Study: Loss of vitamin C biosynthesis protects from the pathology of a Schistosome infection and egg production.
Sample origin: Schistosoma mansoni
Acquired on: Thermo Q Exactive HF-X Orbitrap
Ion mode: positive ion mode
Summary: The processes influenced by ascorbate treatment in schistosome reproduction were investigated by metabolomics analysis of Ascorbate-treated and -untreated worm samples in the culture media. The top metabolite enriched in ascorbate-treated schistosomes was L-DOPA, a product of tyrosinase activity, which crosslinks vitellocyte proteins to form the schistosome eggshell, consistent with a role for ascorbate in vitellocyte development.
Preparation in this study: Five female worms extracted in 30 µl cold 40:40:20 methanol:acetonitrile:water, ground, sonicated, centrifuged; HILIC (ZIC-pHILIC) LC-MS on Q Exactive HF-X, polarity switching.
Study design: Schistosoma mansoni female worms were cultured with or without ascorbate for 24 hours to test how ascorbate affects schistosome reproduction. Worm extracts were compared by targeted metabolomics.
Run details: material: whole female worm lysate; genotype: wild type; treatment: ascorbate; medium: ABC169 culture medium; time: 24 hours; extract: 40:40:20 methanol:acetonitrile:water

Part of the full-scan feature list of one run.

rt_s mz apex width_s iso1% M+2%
611 116.073 8.9e4 8 - -
611 228.232 7.1e4 9 - -
611 403.179 5.0e4 9 - -
612 206.151 3.3e5 21 26 -
612 152.056 2.3e5 10 - -
612 112.050 1.6e5 18 - -
612 114.073 8.7e4 28 - -
612 634.052 7.9e4 7 - -
612 139.050 7.8e4 22 - -
612 104.992 6.7e4 13 - -
612 121.065 4.8e4 12 - -
613 444.030 1.7e6 10 8 -
613 404.024 7.0e5 13 13 -
613 590.087 6.1e5 9 17 -
613 466.012 2.6e5 10 - -
613 819.244 1.8e5 10 - -
613 426.005 1.7e5 10 - -
613 144.927 1.6e5 15 - -
613 156.073 1.5e5 18 - -
613 128.953 1.4e5 16 - -
613 156.113 1.2e5 20 - -
613 112.075 8.7e4 29 - -
613 160.901 8.5e4 12 - -
613 612.069 8.2e4 10 - -
613 129.102 8.0e4 39 - -
613 739.406 6.6e4 10 - -
613 346.046 6.6e4 7 - -
614 744.954 1.9e5 6 - -
614 744.401 9.0e4 12 - -
614 150.058 7.6e4 31 - -
614 744.500 6.1e4 10 - -
614 481.986 4.6e4 6 - -
616 909.714 1.1e5 15 - -
616 909.829 7.6e4 17 - -
616 168.065 4.9e4 7 - -
616 746.859 4.5e4 7 - -
617 105.074 7.8e4 58 - -
617 150.055 6.4e4 12 - -
617 251.054 6.4e4 10 - -
617 155.154 6.1e4 21 - -
618 1023.678 1.3e5 14 - -
618 745.042 1.1e5 16 - -
618 818.845 1.1e5 23 - -
618 156.041 1.0e5 10 - -
618 813.142 9.2e4 27 - -
618 126.102 9.0e4 23 - -
618 746.676 8.0e4 10 - -
618 118.094 5.6e4 28 - -
618 113.090 4.7e4 6 - -
618 212.113 4.6e4 16 - -
619 910.271 9.8e4 18 - -
619 82.052 8.8e4 27 - -
619 149.071 6.9e4 42 - -
619 236.149 6.4e4 15 - -
620 315.079 5.0e5 9 - -
620 744.859 2.1e5 10 - -
620 92.070 1.4e5 14 - -
620 246.937 1.1e5 10 - -
620 230.963 1.1e5 13 - -
620 818.745 8.7e4 12 - -
620 170.095 8.0e4 29 - -
620 431.084 7.7e4 27 - -
621 744.678 2.4e5 17 - -
621 818.944 2.2e5 12 - -
621 909.935 1.8e5 16 - -
621 170.128 1.2e5 27 - -
621 330.072 1.2e5 13 - -
621 819.545 1.1e5 6 - -
621 172.116 1.0e5 46 - -
621 265.131 9.5e4 36 - -
621 202.180 9.0e4 93 - -
621 155.081 8.7e4 27 - -
621 310.086 8.3e4 8 - -
621 196.868 8.2e4 17 - -
621 140.107 7.5e4 9 - -
621 1023.428 6.9e4 10 - -
621 350.911 6.7e4 9 - -
621 209.153 6.5e4 24 - -
621 212.085 6.4e4 12 - -
621 300.470 5.0e4 37 - -
621 518.315 4.6e4 13 - -
621 297.082 4.1e4 12 - -
622 164.128 1.0e6 20 5 -
622 277.102 4.4e5 13 - -
622 212.100 3.8e5 16 - -
622 212.101 2.8e5 20 - -
622 744.768 2.7e5 10 - -
622 212.038 1.5e5 23 - -
622 819.242 1.5e5 20 - -
622 746.584 7.6e4 8 - -
624 744.583 2.3e5 6 - -
624 140.994 1.4e5 13 - -
624 212.103 1.4e5 13 - -
624 212.154 1.2e5 16 - -
624 328.930 9.8e4 9 - -
624 373.097 7.9e4 78 - -
624 87.055 6.4e4 32 - -
624 344.905 6.1e4 10 - -
624 212.113 5.1e4 9 - -
625 187.000 5.8e5 12 - -
625 208.982 4.1e5 8 - -
625 819.143 2.0e5 23 - -
625 259.092 1.5e5 15 - -
625 204.026 1.2e5 13 - -
625 819.344 1.1e5 18 - -
626 160.060 2.5e5 10 - -
626 132.076 9.2e4 16 - -
626 143.081 8.9e4 10 - -
626 140.010 7.9e4 10 - -
626 257.149 6.4e4 15 - -
626 215.094 5.9e4 10 - -
627 142.938 5.9e5 12 - -
627 158.912 4.0e5 12 - -
627 398.809 1.3e5 10 - -
627 382.836 1.2e5 9 - -
627 183.965 1.1e5 13 - -
627 174.886 1.1e5 13 - -
627 118.111 9.4e4 16 - -
627 225.042 8.9e4 70 - -
627 818.644 8.6e4 13 - -
627 193.002 7.0e4 22 - -
627 747.130 6.5e4 13 - -
627 910.381 6.4e4 20 - -
628 278.861 3.9e5 10 - -
628 262.887 3.6e5 10 - -
628 263.087 3.4e5 14 - -
628 414.784 1.2e5 8 - -
628 257.932 9.7e4 9 - -
628 403.178 7.2e4 20 - -
628 185.092 6.2e4 22 - -
628 284.221 6.1e4 18 - -
628 239.139 5.2e4 13 - -
628 344.227 3.9e4 8 - -
631 114.073 8.1e4 7 - -
631 157.097 5.9e4 16 - -
632 294.835 1.3e5 13 - -
632 193.133 6.3e4 8 - -
632 169.097 6.2e4 7 - -
632 148.039 5.5e4 10 - -
632 760.583 5.4e4 10 - -
633 606.082 5.1e5 12 21 -
633 180.894 1.4e5 7 - -
633 628.063 1.4e5 8 - -
633 164.920 1.2e5 20 - -
633 245.076 9.0e4 12 - -
633 285.068 5.7e4 9 - -
633 235.164 5.6e4 10 - -
633 388.126 4.3e4 21 - -
634 315.079 3.6e5 7 - -
634 249.071 2.6e5 14 - -
634 744.492 1.6e5 24 - -
634 110.060 1.3e5 12 - -
634 252.143 9.6e4 31 - -
634 331.044 7.9e4 23 - -
634 200.128 7.8e4 32 - -
634 271.053 7.4e4 14 - -
634 650.046 6.9e4 8 - -
634 162.034 6.6e4 20 - -
635 170.092 1.6e5 46 - -
635 127.123 1.2e5 15 - -
635 156.040 9.5e4 36 - -
635 150.112 6.7e4 10 - -
635 144.023 5.7e4 12 - -
635 120.080 4.5e4 15 - -
636 128.107 6.0e4 10 - -
637 910.046 2.0e5 7 - -
637 144.927 2.0e5 18 - -
637 239.105 1.0e5 20 - -
637 89.079 8.5e4 33 - -
637 112.075 7.2e4 21 - -
639 157.073 1.0e5 22 - -
640 744.680 1.2e5 7 - -
640 114.073 7.8e4 8 - -
640 134.044 4.2e4 10 - -
641 819.044 2.0e5 7 - -
641 272.017 7.7e4 52 - -
641 85.028 7.1e4 15 - -
641 194.081 5.3e4 16 - -
641 418.960 4.2e4 8 - -
642 152.070 1.9e5 23 - -
642 156.080 1.5e5 18 - -
642 213.015 7.2e4 10 - -
642 571.238 6.9e4 7 - -
642 160.901 6.5e4 10 - -
642 127.050 6.3e4 18 - -
642 330.072 6.0e4 7 - -
642 216.123 5.6e4 21 - -
642 108.044 5.3e4 14 - -
642 142.948 4.7e4 17 - -
642 132.076 4.0e4 8 - -
643 277.031 4.0e5 10 - -
643 299.013 3.2e5 12 - -
643 487.994 1.9e5 14 - -
643 923.719 1.0e5 14 - -
643 140.010 9.1e4 7 - -
643 370.294 9.1e4 20 - -
643 309.164 4.4e4 8 - -
643 465.142 4.0e4 10 - -
644 259.021 1.6e6 12 6 -
644 98.984 4.6e5 12 - -
